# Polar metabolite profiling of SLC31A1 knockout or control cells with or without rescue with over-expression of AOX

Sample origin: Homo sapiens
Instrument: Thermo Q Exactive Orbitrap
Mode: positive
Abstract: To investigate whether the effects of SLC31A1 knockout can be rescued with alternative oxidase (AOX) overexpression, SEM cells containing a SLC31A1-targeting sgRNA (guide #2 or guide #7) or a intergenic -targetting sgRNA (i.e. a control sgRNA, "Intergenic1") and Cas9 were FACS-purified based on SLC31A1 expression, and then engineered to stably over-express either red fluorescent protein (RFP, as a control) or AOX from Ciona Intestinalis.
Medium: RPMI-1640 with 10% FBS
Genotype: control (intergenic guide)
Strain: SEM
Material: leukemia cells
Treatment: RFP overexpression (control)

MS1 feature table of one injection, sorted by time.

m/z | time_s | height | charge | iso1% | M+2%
396.198 | 258 | 2.8e4 | - | - | -
442.036 | 259 | 1.4e5 | - | - | -
414.230 | 259 | 7.4e4 | - | - | -
115.087 | 259 | 3.6e4 | - | - | -
316.125 | 259 | 2.4e4 | - | - | -
131.162 | 259 | 2.3e4 | - | - | -
184.073 | 259 | 2.2e4 | - | - | -
413.774 | 261 | 4.5e4 | - | - | -
216.196 | 261 | 2.3e4 | - | - | -
832.580 | 262 | 2.9e4 | - | - | -
792.549 | 262 | 2.7e4 | - | - | -
121.069 | 262 | 2.4e4 | - | - | -
84.508 | 264 | 3.6e4 | - | - | -
707.535 | 264 | 2.7e4 | - | - | -
90.547 | 264 | 2.5e4 | - | - | -
211.060 | 264 | 2.4e4 | - | - | -
748.569 | 264 | 2.2e4 | - | - | -
730.533 | 265 | 2.5e4 | - | - | -
360.180 | 265 | 2.5e4 | - | - | -
767.533 | 265 | 2.4e4 | - | - | -
333.151 | 265 | 2.4e4 | - | - | -
187.180 | 267 | 1.5e5 | 1 | 11 | -
778.566 | 267 | 3.0e4 | - | - | -
158.117 | 268 | 1.1e5 | - | - | -
771.563 | 268 | 2.4e4 | - | - | -
414.235 | 271 | 5.1e4 | - | - | -
149.064 | 271 | 2.5e4 | - | - | -
136.076 | 271 | 2.2e4 | - | - | -
229.043 | 271 | 2.1e4 | - | - | -
413.959 | 273 | 6.1e4 | - | - | -
80.049 | 273 | 2.6e4 | - | - | -
205.071 | 274 | 3.8e4 | - | - | -
229.154 | 274 | 3.5e4 | - | - | -
186.149 | 274 | 2.9e4 | - | - | -
201.087 | 276 | 1.3e5 | - | - | -
336.023 | 276 | 6.2e4 | - | - | -
308.279 | 276 | 4.1e4 | - | - | -
524.370 | 276 | 2.7e4 | - | - | -
189.087 | 276 | 2.7e4 | - | - | -
90.547 | 276 | 2.6e4 | - | - | -
252.188 | 276 | 2.3e4 | - | - | -
94.045 | 277 | 3.0e4 | - | - | -
431.034 | 277 | 2.4e4 | - | - | -
129.099 | 279 | 2.5e4 | - | - | -
114.055 | 279 | 2.4e4 | - | - | -
128.107 | 279 | 2.4e4 | - | - | -
155.107 | 279 | 2.3e4 | - | - | -
111.081 | 280 | 8.8e4 | - | - | -
158.090 | 280 | 5.6e4 | - | - | -
91.054 | 280 | 3.4e4 | - | - | -
216.159 | 280 | 2.2e4 | - | - | -
748.609 | 280 | 2.2e4 | - | - | -
291.253 | 280 | 2.1e4 | - | - | -
152.107 | 282 | 5.5e4 | - | - | -
175.116 | 282 | 3.5e4 | - | - | -
190.086 | 282 | 3.5e4 | - | - | -
205.086 | 282 | 2.9e4 | - | - | -
73.065 | 282 | 2.3e4 | - | - | -
337.030 | 283 | 3.3e5 | 1 | 16 | 12
128.101 | 283 | 2.8e5 | - | - | -
90.108 | 283 | 2.1e5 | - | - | -
319.019 | 283 | 8.1e4 | - | - | -
103.500 | 283 | 6.8e4 | - | - | -
207.113 | 283 | 6.3e4 | - | - | -
90.218 | 283 | 6.1e4 | - | - | -
414.222 | 283 | 5.7e4 | - | - | -
103.039 | 283 | 5.7e4 | - | - | -
103.054 | 283 | 4.1e4 | - | - | -
90.217 | 283 | 3.8e4 | - | - | -
183.076 | 283 | 3.6e4 | - | - | -
150.055 | 283 | 3.0e4 | - | - | -
90.547 | 283 | 2.8e4 | - | - | -
562.054 | 283 | 2.5e4 | - | - | -
234.149 | 283 | 2.5e4 | - | - | -
572.082 | 283 | 2.4e4 | - | - | -
90.329 | 283 | 2.2e4 | - | - | -
124.087 | 285 | 1.8e5 | - | - | -
217.140 | 285 | 9.4e4 | - | - | -
396.978 | 285 | 8.8e4 | - | - | -
118.065 | 285 | 8.6e4 | - | - | -
90.219 | 285 | 3.9e4 | - | - | -
350.985 | 285 | 3.7e4 | - | - | -
157.170 | 285 | 3.1e4 | - | - | -
240.152 | 285 | 2.9e4 | - | - | -
446.009 | 285 | 2.9e4 | - | - | -
202.493 | 285 | 2.2e4 | - | - | -
114.073 | 285 | 2.2e4 | - | - | -
140.079 | 286 | 5.3e4 | - | - | -
178.118 | 286 | 3.3e4 | - | - | -
315.174 | 286 | 2.5e4 | - | - | -
176.121 | 288 | 4.4e4 | - | - | -
131.049 | 288 | 3.2e4 | - | - | -
168.093 | 288 | 2.4e4 | - | - | -
230.248 | 288 | 2.1e4 | - | - | -
142.050 | 289 | 1.1e5 | - | - | -
459.067 | 289 | 7.4e4 | - | - | -
199.116 | 289 | 5.1e4 | - | - | -
281.139 | 289 | 2.4e4 | - | - | -
166.050 | 289 | 2.3e4 | - | - | -
240.086 | 291 | 5.3e4 | - | - | -
396.198 | 291 | 2.2e4 | - | - | -
411.943 | 291 | 2.1e4 | - | - | -
222.097 | 292 | 1.2e5 | - | - | -
414.229 | 294 | 8.7e4 | - | - | -
417.996 | 294 | 6.6e4 | - | - | -
415.978 | 294 | 3.2e4 | - | - | -
279.093 | 294 | 2.8e4 | - | - | -
395.993 | 294 | 2.7e4 | - | - | -
90.547 | 294 | 2.4e4 | - | - | -
413.967 | 295 | 1.3e5 | - | - | -
810.003 | 295 | 1.2e5 | - | - | -
380.963 | 295 | 6.2e4 | - | - | -
815.970 | 295 | 2.4e4 | - | - | -
415.971 | 297 | 3.0e4 | - | - | -
202.107 | 298 | 1.2e5 | - | - | -
124.022 | 298 | 7.3e4 | - | - | -
184.097 | 298 | 5.5e4 | - | - | -
131.162 | 298 | 4.3e4 | - | - | -
202.144 | 300 | 2.2e4 | - | - | -
86.096 | 301 | 2.2e5 | - | - | -
198.087 | 301 | 7.7e4 | - | - | -
418.007 | 301 | 7.7e4 | - | - | -
133.069 | 301 | 2.7e4 | - | - | -
199.983 | 301 | 2.4e4 | - | - | -
414.984 | 303 | 3.2e4 | - | - | -
288.071 | 303 | 2.6e4 | - | - | -
90.330 | 303 | 2.3e4 | - | - | -
174.095 | 303 | 2.2e4 | - | - | -
403.004 | 304 | 8.0e4 | - | - | -
414.234 | 304 | 4.4e4 | - | - | -
245.095 | 304 | 3.9e4 | - | - | -
215.139 | 305 | 3.7e4 | - | - | -
214.032 | 305 | 3.5e4 | - | - | -
367.019 | 305 | 2.2e4 | - | - | -
200.176 | 305 | 2.2e4 | - | - | -
173.092 | 307 | 2.5e5 | - | - | -
398.975 | 307 | 5.8e4 | - | - | -
176.110 | 307 | 3.6e4 | - | - | -
275.076 | 308 | 2.9e5 | 1 | 14 | -
309.126 | 308 | 9.5e4 | 1 | 22 | -
171.076 | 308 | 5.0e4 | - | - | -
259.044 | 308 | 4.0e4 | - | - | -
431.092 | 308 | 3.6e4 | - | - | -
94.065 | 308 | 3.1e4 | - | - | -
142.086 | 308 | 3.0e4 | - | - | -
169.973 | 310 | 4.6e4 | - | - | -
152.016 | 310 | 2.9e4 | - | - | -
286.091 | 311 | 1.0e5 | - | - | -
144.102 | 311 | 8.0e4 | - | - | -
140.107 | 311 | 6.6e4 | - | - | -
230.066 | 311 | 5.0e4 | - | - | -
355.064 | 311 | 4.5e4 | - | - | -
345.086 | 311 | 3.9e4 | - | - | -
112.021 | 311 | 3.7e4 | - | - | -
229.043 | 311 | 3.3e4 | - | - | -
217.118 | 311 | 3.0e4 | - | - | -
90.547 | 311 | 2.9e4 | - | - | -
163.071 | 311 | 2.5e4 | - | - | -
870.939 | 313 | 4.0e4 | - | - | -
415.096 | 313 | 3.9e4 | - | - | -
188.055 | 313 | 2.6e4 | - | - | -
185.165 | 313 | 2.4e4 | - | - | -
373.075 | 313 | 2.2e4 | - | - | -
378.102 | 313 | 2.2e4 | - | - | -
843.938 | 313 | 2.1e4 | - | - | -
301.048 | 314 | 1.7e5 | - | - | -
491.982 | 314 | 1.4e5 | - | - | -
528.074 | 314 | 8.0e4 | - | - | -
108.044 | 314 | 2.9e4 | - | - | -
189.196 | 314 | 2.5e4 | - | - | -
199.169 | 314 | 2.4e4 | - | - | -
127.050 | 314 | 2.3e4 | - | - | -
192.087 | 316 | 3.0e5 | 1 | 9 | -
148.097 | 316 | 1.1e5 | - | - | -
544.034 | 316 | 6.6e4 | - | - | -
288.107 | 316 | 3.9e4 | - | - | -
197.044 | 316 | 3.2e4 | - | - | -
134.081 | 316 | 3.0e4 | - | - | -
140.071 | 316 | 2.9e4 | - | - | -
140.016 | 316 | 2.4e4 | - | - | -
159.076 | 316 | 2.3e4 | - | - | -
248.170 | 316 | 2.2e4 | - | - | -
285.060 | 316 | 2.2e4 | - | - | -
208.170 | 316 | 2.1e4 | - | - | -
230.027 | 317 | 2.5e4 | - | - | -
461.206 | 317 | 2.3e4 | - | - | -
215.055 | 319 | 1.4e5 | - | - | -
173.128 | 319 | 1.3e5 | - | - | -
209.092 | 319 | 8.3e4 | - | - | -
438.377 | 319 | 3.2e4 | - | - | -
447.346 | 319 | 2.9e4 | - | - | -
434.333 | 319 | 2.9e4 | - | - | -
183.102 | 319 | 2.6e4 | - | - | -
176.110 | 319 | 2.6e4 | - | - | -
134.109 | 319 | 2.6e4 | - | - | -
91.054 | 319 | 2.5e4 | - | - | -
239.128 | 319 | 2.5e4 | - | - | -
384.294 | 319 | 2.3e4 | - | - | -
191.164 | 319 | 2.2e4 | - | - | -
138.116 | 320 | 3.1e5 | - | - | -
431.035 | 320 | 3.8e4 | - | - | -
200.055 | 320 | 3.3e4 | - | - | -
270.315 | 320 | 3.2e4 | - | - | -
506.113 | 320 | 3.0e4 | - | - | -
212.055 | 320 | 2.9e4 | - | - | -
733.552 | 320 | 2.5e4 | - | - | -
146.060 | 320 | 2.4e4 | - | - | -
127.061 | 322 | 1.8e5 | - | - | -
869.937 | 322 | 9.8e4 | - | - | -
158.045 | 322 | 7.8e4 | - | - | -
133.099 | 322 | 6.1e4 | - | - | -
283.038 | 322 | 5.2e4 | - | - | -
316.101 | 322 | 4.7e4 | - | - | -
261.060 | 322 | 4.3e4 | - | - | -
535.091 | 322 | 4.2e4 | - | - | -
136.076 | 322 | 4.1e4 | - | - | -
110.060 | 322 | 3.8e4 | - | - | -
747.568 | 322 | 2.7e4 | - | - | -
277.200 | 322 | 2.7e4 | - | - | -
290.095 | 322 | 2.5e4 | - | - | -
158.190 | 322 | 2.2e4 | - | - | -
132.107 | 323 | 6.5e4 | - | - | -
76.076 | 323 | 2.6e4 | - | - | -
332.097 | 323 | 2.5e4 | - | - | -
328.109 | 323 | 2.4e4 | - | - | -
246.097 | 323 | 2.4e4 | - | - | -
182.067 | 325 | 5.8e4 | - | - | -
664.454 | 325 | 2.7e4 | - | - | -
100.076 | 325 | 2.4e4 | - | - | -
187.180 | 326 | 5.0e4 | - | - | -
208.060 | 326 | 2.5e4 | - | - | -
272.186 | 326 | 2.3e4 | - | - | -
112.051 | 328 | 4.9e4 | - | - | -
203.055 | 328 | 3.6e4 | - | - | -
172.141 | 328 | 2.5e4 | - | - | -
230.248 | 328 | 2.4e4 | - | - | -
288.076 | 328 | 2.2e4 | - | - | -
871.936 | 329 | 3.8e4 | - | - | -
182.190 | 329 | 3.7e4 | - | - | -
85.028 | 329 | 3.3e4 | - | - | -
277.091 | 329 | 3.2e4 | - | - | -
266.088 | 329 | 3.0e4 | - | - | -
155.107 | 329 | 2.7e4 | - | - | -
294.116 | 329 | 2.7e4 | - | - | -
130.086 | 331 | 8.5e4 | - | - | -
164.067 | 331 | 3.5e4 | - | - | -
263.070 | 331 | 3.1e4 | - | - | -
205.191 | 331 | 2.9e4 | - | - | -
154.086 | 331 | 2.4e4 | - | - | -
289.072 | 332 | 8.6e4 | - | - | -
227.055 | 332 | 3.2e4 | - | - | -
116.071 | 332 | 2.9e4 | - | - | -
140.034 | 332 | 2.7e4 | - | - | -
279.093 | 332 | 2.2e4 | - | - | -
207.061 | 334 | 3.5e4 | - | - | -
302.243 | 334 | 2.5e4 | - | - | -
247.088 | 334 | 2.3e4 | - | - | -
417.019 | 335 | 5.3e4 | - | - | -
513.085 | 335 | 2.5e4 | - | - | -
413.993 | 337 | 1.4e5 | - | - | -
130.061 | 337 | 9.9e4 | - | - | -
106.086 | 337 | 9.3e4 | - | - | -
79.029 | 337 | 4.9e4 | - | - | -
311.179 | 337 | 3.7e4 | - | - | -
189.051 | 337 | 2.7e4 | - | - | -
198.076 | 337 | 2.2e4 | - | - | -
231.097 | 338 | 1.6e5 | 1 | 15 | -
118.082 | 338 | 1.1e5 | - | - | -
118.090 | 338 | 9.2e4 | - | - | -
127.073 | 338 | 7.2e4 | - | - | -
140.016 | 338 | 3.6e4 | - | - | -
186.095 | 338 | 3.5e4 | - | - | -
136.039 | 338 | 2.5e4 | - | - | -
268.104 | 338 | 2.4e4 | - | - | -
271.062 | 338 | 2.3e4 | - | - | -
118.122 | 338 | 2.3e4 | - | - | -
303.070 | 338 | 2.2e4 | - | - | -
344.227 | 338 | 2.1e4 | - | - | -
162.076 | 340 | 2.0e5 | - | - | -
139.075 | 340 | 5.0e4 | - | - | -
145.985 | 340 | 3.8e4 | - | - | -
492.985 | 340 | 3.5e4 | - | - | -
482.404 | 340 | 3.1e4 | - | - | -
318.117 | 340 | 3.0e4 | - | - | -
313.175 | 340 | 3.0e4 | - | - | -
227.139 | 340 | 2.7e4 | - | - | -
394.169 | 340 | 2.7e4 | - | - | -
400.253 | 340 | 2.6e4 | - | - | -
297.134 | 340 | 2.4e4 | - | - | -
379.971 | 340 | 2.4e4 | - | - | -
346.215 | 340 | 2.3e4 | - | - | -
119.083 | 341 | 6.6e4 | - | - | -
173.056 | 341 | 4.1e4 | - | - | -
396.092 | 341 | 3.8e4 | - | - | -
209.044 | 341 | 3.5e4 | - | - | -
90.547 | 341 | 3.4e4 | - | - | -
113.071 | 341 | 3.1e4 | - | - | -
144.175 | 341 | 3.0e4 | - | - | -
217.082 | 341 | 2.3e4 | - | - | -
536.166 | 341 | 2.3e4 | - | - | -
180.146 | 343 | 7.9e4 | - | - | -
197.092 | 343 | 7.4e4 | - | - | -
217.071 | 343 | 5.7e4 | - | - | -
678.010 | 343 | 3.5e4 | - | - | -
208.060 | 343 | 2.6e4 | - | - | -
156.102 | 343 | 2.5e4 | - | - | -
271.045 | 343 | 2.2e4 | - | - | -
121.084 | 343 | 2.2e4 | - | - | -
176.139 | 344 | 2.3e5 | - | - | -
289.091 | 344 | 2.0e5 | - | - | -
306.098 | 344 | 7.6e4 | - | - | -
91.107 | 344 | 6.1e4 | - | - | -
141.123 | 344 | 5.0e4 | - | - | -
535.092 | 344 | 3.0e4 | - | - | -
246.097 | 344 | 2.5e4 | - | - | -
319.065 | 346 | 1.2e5 | - | - | -
118.092 | 346 | 8.0e4 | - | - | -
138.122 | 346 | 5.0e4 | - | - | -
365.992 | 346 | 4.2e4 | - | - | -
118.093 | 346 | 4.1e4 | - | - | -
74.086 | 346 | 2.8e4 | - | - | -
315.070 | 346 | 2.6e4 | - | - | -
195.076 | 346 | 2.6e4 | - | - | -
208.170 | 346 | 2.3e4 | - | - | -
123.040 | 346 | 2.2e4 | - | - | -
560.043 | 347 | 8.7e4 | - | - | -
136.022 | 347 | 6.6e4 | - | - | -
80.049 | 347 | 4.0e4 | - | - | -
576.002 | 347 | 3.8e4 | - | - | -
181.122 | 347 | 3.3e4 | - | - | -
114.055 | 347 | 2.8e4 | - | - | -
239.128 | 347 | 2.5e4 | - | - | -
403.004 | 347 | 2.5e4 | - | - | -
152.107 | 347 | 2.3e4 | - | - | -
352.013 | 349 | 7.4e4 | - | - | -
567.061 | 349 | 3.9e4 | - | - | -
320.077 | 349 | 3.7e4 | - | - | -
207.017 | 349 | 3.2e4 | - | - | -
183.102 | 349 | 2.8e4 | - | - | -
219.057 | 349 | 2.8e4 | - | - | -
100.076 | 349 | 2.7e4 | - | - | -
396.197 | 349 | 2.7e4 | - | - | -
139.163 | 349 | 2.6e4 | - | - | -
125.090 | 349 | 2.5e4 | - | - | -
169.086 | 349 | 2.4e4 | - | - | -
332.097 | 349 | 2.2e4 | - | - | -
130.159 | 350 | 3.3e5 | 1 | 9 | -
210.061 | 350 | 5.5e4 | - | - | -
131.081 | 350 | 3.4e4 | - | - | -
103.955 | 350 | 3.2e4 | - | - | -
186.149 | 350 | 2.8e4 | - | - | -
198.055 | 350 | 2.7e4 | - | - | -
212.149 | 350 | 2.4e4 | - | - | -
83.085 | 350 | 2.2e4 | - | - | -
138.076 | 352 | 8.6e4 | - | - | -
681.476 | 352 | 3.4e4 | - | - | -
195.138 | 352 | 2.5e4 | - | - | -
199.983 | 352 | 2.4e4 | - | - | -
90.055 | 353 | 1.0e5 | - | - | -
410.072 | 353 | 6.1e4 | - | - | -
691.990 | 353 | 4.9e4 | - | - | -
120.056 | 353 | 3.0e4 | - | - | -
215.139 | 353 | 2.7e4 | - | - | -
184.006 | 354 | 4.4e4 | - | - | -
135.102 | 354 | 3.1e4 | - | - | -
155.107 | 354 | 3.1e4 | - | - | -
294.116 | 354 | 2.8e4 | - | - | -
131.034 | 354 | 2.7e4 | - | - | -
199.169 | 354 | 2.4e4 | - | - | -
113.023 | 356 | 3.9e4 | - | - | -
164.107 | 356 | 2.7e4 | - | - | -
99.055 | 356 | 2.2e4 | - | - | -
144.081 | 357 | 6.1e4 | - | - | -
203.175 | 357 | 3.8e4 | - | - | -
846.896 | 357 | 3.6e4 | - | - | -
294.054 | 357 | 3.2e4 | - | - | -
174.112 | 357 | 3.0e4 | - | - | -
183.076 | 357 | 2.6e4 | - | - | -
143.081 | 359 | 1.8e5 | - | - | -
146.060 | 359 | 9.5e4 | - | - | -
272.135 | 359 | 7.6e4 | - | - | -
153.042 | 359 | 4.2e4 | - | - | -
192.138 | 359 | 3.3e4 | - | - | -
147.055 | 359 | 3.2e4 | - | - | -
151.057 | 359 | 3.2e4 | - | - | -
115.050 | 359 | 3.1e4 | - | - | -
271.128 | 359 | 2.6e4 | - | - | -
120.061 | 359 | 2.6e4 | - | - | -
384.294 | 359 | 2.4e4 | - | - | -
200.128 | 359 | 2.4e4 | - | - | -
136.039 | 359 | 2.4e4 | - | - | -
121.069 | 360 | 1.4e5 | 1 | 16 | -
270.120 | 360 | 9.2e4 | - | - | -
134.118 | 360 | 8.9e4 | - | - | -
72.044 | 360 | 6.9e4 | - | - | -
158.076 | 360 | 4.2e4 | - | - | -
132.081 | 360 | 4.0e4 | - | - | -
150.052 | 360 | 3.4e4 | - | - | -
346.978 | 360 | 3.3e4 | - | - | -
130.065 | 360 | 3.3e4 | - | - | -
